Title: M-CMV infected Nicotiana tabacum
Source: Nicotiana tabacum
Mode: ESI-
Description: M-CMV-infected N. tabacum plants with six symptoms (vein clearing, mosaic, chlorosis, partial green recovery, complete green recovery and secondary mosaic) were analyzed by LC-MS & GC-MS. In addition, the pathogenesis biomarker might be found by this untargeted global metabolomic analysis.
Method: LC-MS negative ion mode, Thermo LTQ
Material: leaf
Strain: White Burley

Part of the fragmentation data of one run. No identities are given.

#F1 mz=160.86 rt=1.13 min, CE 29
strong (>30%): 116.74
medium (5-30%): 100.87 130.94 132.90
weak (<5%): 88.85 160.89

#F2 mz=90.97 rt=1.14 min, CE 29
strong (>30%): 90.74
weak (<5%): 71.91 74.95 88.89

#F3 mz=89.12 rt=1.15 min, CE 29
strong (>30%): 88.77
weak (<5%): 70.88

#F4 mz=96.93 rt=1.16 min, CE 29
strong (>30%): 96.73
weak (<5%): 52.75

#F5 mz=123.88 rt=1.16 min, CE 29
strong (>30%): 61.67 79.52
medium (5-30%): 104.72 123.81

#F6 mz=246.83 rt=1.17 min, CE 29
strong (>30%): 160.94 203.09

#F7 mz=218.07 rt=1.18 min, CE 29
strong (>30%): 120.77

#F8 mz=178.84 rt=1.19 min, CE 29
strong (>30%): 134.75 162.89
medium (5-30%): 88.86 92.88 118.84 135.97 142.92 160.83
weak (<5%): 130.81 158.87

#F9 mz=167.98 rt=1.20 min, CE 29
strong (>30%): 123.85 147.91

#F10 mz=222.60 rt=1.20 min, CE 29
strong (>30%): 178.68
medium (5-30%): 178.01 204.89
weak (<5%): 134.93 137.76 179.41 180.18 193.95 209.13

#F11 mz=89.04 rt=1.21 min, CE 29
strong (>30%): 88.76
weak (<5%): 70.90

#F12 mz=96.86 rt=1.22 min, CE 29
strong (>30%): 96.63
weak (<5%): 52.72

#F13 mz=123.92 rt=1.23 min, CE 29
strong (>30%): 61.72 79.76
medium (5-30%): 79.13 123.81
weak (<5%): 103.82 104.80

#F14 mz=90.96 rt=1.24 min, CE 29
strong (>30%): 90.73
medium (5-30%): 89.82

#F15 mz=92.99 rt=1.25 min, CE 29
strong (>30%): 92.76
weak (<5%): 72.97

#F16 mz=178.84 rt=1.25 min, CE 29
strong (>30%): 134.75
medium (5-30%): 118.81 142.94 160.81 162.87
weak (<5%): 88.86 130.94 135.82 148.96

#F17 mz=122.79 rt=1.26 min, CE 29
strong (>30%): 122.74
medium (5-30%): 77.76 103.88 104.77
weak (<5%): 58.65 61.89 93.68 94.91 96.07 107.88

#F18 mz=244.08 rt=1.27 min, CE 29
strong (>30%): 95.82 117.86 163.91 225.94
medium (5-30%): 118.87 181.84 197.97 226.99
weak (<5%): 79.63 80.81 109.93 161.91 164.91 200.16

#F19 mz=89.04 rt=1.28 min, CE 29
strong (>30%): 88.79
weak (<5%): 74.96

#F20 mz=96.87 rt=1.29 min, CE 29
strong (>30%): 96.68
weak (<5%): 52.61

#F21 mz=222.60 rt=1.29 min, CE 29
strong (>30%): 178.55
medium (5-30%): 204.97 222.88
weak (<5%): 134.94 150.31 160.34 203.90 209.02 209.91

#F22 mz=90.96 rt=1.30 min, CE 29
strong (>30%): 90.77
weak (<5%): 77.89

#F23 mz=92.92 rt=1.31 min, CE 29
strong (>30%): 92.83
weak (<5%): 60.66 61.96 75.06

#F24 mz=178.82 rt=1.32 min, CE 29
strong (>30%): 134.63
medium (5-30%): 160.96
weak (<5%): 88.67 112.90 118.75 143.01

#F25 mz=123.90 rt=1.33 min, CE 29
strong (>30%): 61.62 79.21 79.82
medium (5-30%): 104.87 123.76
weak (<5%): 103.78

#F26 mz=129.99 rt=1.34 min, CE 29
strong (>30%): 129.90
weak (<5%): 84.92 110.91

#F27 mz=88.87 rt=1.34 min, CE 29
strong (>30%): 88.81
weak (<5%): 70.97 74.89

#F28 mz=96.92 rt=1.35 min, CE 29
strong (>30%): 96.82
weak (<5%): 52.76

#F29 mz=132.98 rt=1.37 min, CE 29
strong (>30%): 132.97
weak (<5%): 114.93

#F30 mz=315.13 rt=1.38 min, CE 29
strong (>30%): 151.90 152.94
medium (5-30%): 108.87 150.96 153.92 162.86 164.91 224.94
weak (<5%): 107.86 179.00 181.00 195.00 206.90

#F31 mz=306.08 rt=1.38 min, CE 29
strong (>30%): 132.98 281.10 288.42
medium (5-30%): 134.03 179.87 189.58 216.09 217.29 235.10 262.12 263.20 287.09 289.20 306.17
weak (<5%): 219.28 220.25 275.05 304.15

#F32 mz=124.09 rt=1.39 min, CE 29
strong (>30%): 61.73 79.65
medium (5-30%): 104.88 123.89
weak (<5%): 91.83

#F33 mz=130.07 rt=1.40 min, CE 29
strong (>30%): 129.88
weak (<5%): 110.86

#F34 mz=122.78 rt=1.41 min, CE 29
strong (>30%): 122.82
medium (5-30%): 58.84 77.95
weak (<5%): 104.91

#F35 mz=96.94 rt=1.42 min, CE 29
strong (>30%): 96.73
weak (<5%): 52.73 78.95

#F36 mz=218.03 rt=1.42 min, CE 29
strong (>30%): 87.75
medium (5-30%): 146.00

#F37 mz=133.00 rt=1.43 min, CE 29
strong (>30%): 132.90
weak (<5%): 114.90

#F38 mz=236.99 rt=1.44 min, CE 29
strong (>30%): 160.73
medium (5-30%): 100.82 112.81
weak (<5%): 70.79 142.94 158.83

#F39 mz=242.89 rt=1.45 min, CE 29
strong (>30%): 162.99 170.87
medium (5-30%): 96.79

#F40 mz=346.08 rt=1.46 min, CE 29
strong (>30%): 210.95
weak (<5%): 211.97

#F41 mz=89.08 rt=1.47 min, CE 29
strong (>30%): 88.78
weak (<5%): 70.88

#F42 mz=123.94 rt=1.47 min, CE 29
strong (>30%): 61.74 79.83
medium (5-30%): 79.22 104.90 123.82
weak (<5%): 103.92

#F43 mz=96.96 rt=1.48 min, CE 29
strong (>30%): 96.75
weak (<5%): 52.60

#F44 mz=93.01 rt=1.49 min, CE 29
strong (>30%): 92.69
medium (5-30%): 91.93

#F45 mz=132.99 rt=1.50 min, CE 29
strong (>30%): 132.92
weak (<5%): 114.91

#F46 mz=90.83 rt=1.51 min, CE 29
strong (>30%): 90.79
weak (<5%): 74.88 89.10

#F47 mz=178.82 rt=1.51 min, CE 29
strong (>30%): 134.91
medium (5-30%): 88.85 132.94 134.16 142.97 160.87
weak (<5%): 86.78 106.69 112.92 118.65 130.80 160.23

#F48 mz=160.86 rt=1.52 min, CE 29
strong (>30%): 116.73
medium (5-30%): 100.90 130.84 132.80 160.91
weak (<5%): 72.81 88.87 112.92 142.88

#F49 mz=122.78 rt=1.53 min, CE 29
strong (>30%): 122.87
medium (5-30%): 59.92 103.89
weak (<5%): 58.78 77.84 79.95 93.64 102.89 104.85

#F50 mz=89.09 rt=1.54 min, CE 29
strong (>30%): 88.75
medium (5-30%): 87.96

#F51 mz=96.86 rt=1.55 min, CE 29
strong (>30%): 96.73
weak (<5%): 52.03 52.75

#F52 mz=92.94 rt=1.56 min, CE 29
strong (>30%): 92.84
weak (<5%): 89.92

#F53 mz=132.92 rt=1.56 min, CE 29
strong (>30%): 132.82
weak (<5%): 114.79

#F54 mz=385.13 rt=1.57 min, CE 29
strong (>30%): 222.99

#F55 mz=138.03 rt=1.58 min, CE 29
strong (>30%): 137.87
weak (<5%): 122.95

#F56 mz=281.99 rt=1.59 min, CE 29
strong (>30%): 149.82
weak (<5%): 132.76 150.92

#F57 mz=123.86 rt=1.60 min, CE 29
strong (>30%): 61.76 79.80
medium (5-30%): 79.11 104.87 123.79

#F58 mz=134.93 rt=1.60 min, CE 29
strong (>30%): 133.91
medium (5-30%): 134.87

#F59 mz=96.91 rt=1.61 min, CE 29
strong (>30%): 96.68
weak (<5%): 52.72

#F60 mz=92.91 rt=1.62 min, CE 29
strong (>30%): 92.74
weak (<5%): 59.96
